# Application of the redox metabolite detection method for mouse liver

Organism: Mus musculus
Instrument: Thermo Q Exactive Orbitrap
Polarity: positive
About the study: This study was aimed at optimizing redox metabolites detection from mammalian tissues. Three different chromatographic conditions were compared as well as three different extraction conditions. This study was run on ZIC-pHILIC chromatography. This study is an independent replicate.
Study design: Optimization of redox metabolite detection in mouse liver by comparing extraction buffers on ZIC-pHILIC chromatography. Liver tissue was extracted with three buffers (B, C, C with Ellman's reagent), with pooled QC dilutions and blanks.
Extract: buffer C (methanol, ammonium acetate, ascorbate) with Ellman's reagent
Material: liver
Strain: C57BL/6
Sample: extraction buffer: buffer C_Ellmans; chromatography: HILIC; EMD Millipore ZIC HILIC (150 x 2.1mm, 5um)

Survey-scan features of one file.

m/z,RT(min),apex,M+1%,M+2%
482.294,2.07,3.9e5,-,-
452.373,2.07,3.3e5,-,-
496.339,2.10,6.7e7,26,5
520.339,2.10,1.5e7,28,-
454.292,2.10,4.0e6,21,5
125.015,2.10,3.0e6,-,-
482.324,2.10,2.8e6,25,-
400.341,2.10,1.7e6,26,-
426.357,2.10,1.7e6,30,-
510.355,2.10,9.0e5,33,-
464.282,2.10,6.4e5,-,-
500.304,2.10,6.3e5,23,-
542.323,2.10,5.8e5,-,-
236.084,2.10,4.8e5,-,-
517.330,2.10,4.5e5,-,-
613.350,2.10,3.0e5,-,-
398.326,2.12,4.4e5,-,-
518.322,2.14,1.0e6,29,-
252.078,2.14,7.4e5,-,-
238.078,2.14,4.3e5,-,-
478.328,2.14,3.3e5,-,-
251.121,2.14,3.1e5,-,-
74.096,2.17,7.8e6,-,-
414.131,2.17,1.5e6,29,35
494.324,2.17,1.5e6,29,-
240.083,2.17,8.0e5,-,-
813.682,2.17,4.3e5,75,-
531.309,2.17,3.8e5,-,-
482.360,2.17,3.8e5,-,-
238.099,2.19,4.6e8,14,32
235.090,2.19,1.5e6,16,-
241.093,2.19,4.9e5,-,-
152.026,2.19,4.1e5,-,-
220.088,2.22,2.1e6,20,36
239.097,2.22,1.7e6,-,-
372.310,2.22,4.1e5,-,-
254.094,2.24,1.0e7,16,32
74.096,2.24,8.0e6,-,-
480.278,2.24,7.1e5,-,-
300.289,2.24,6.4e5,-,-
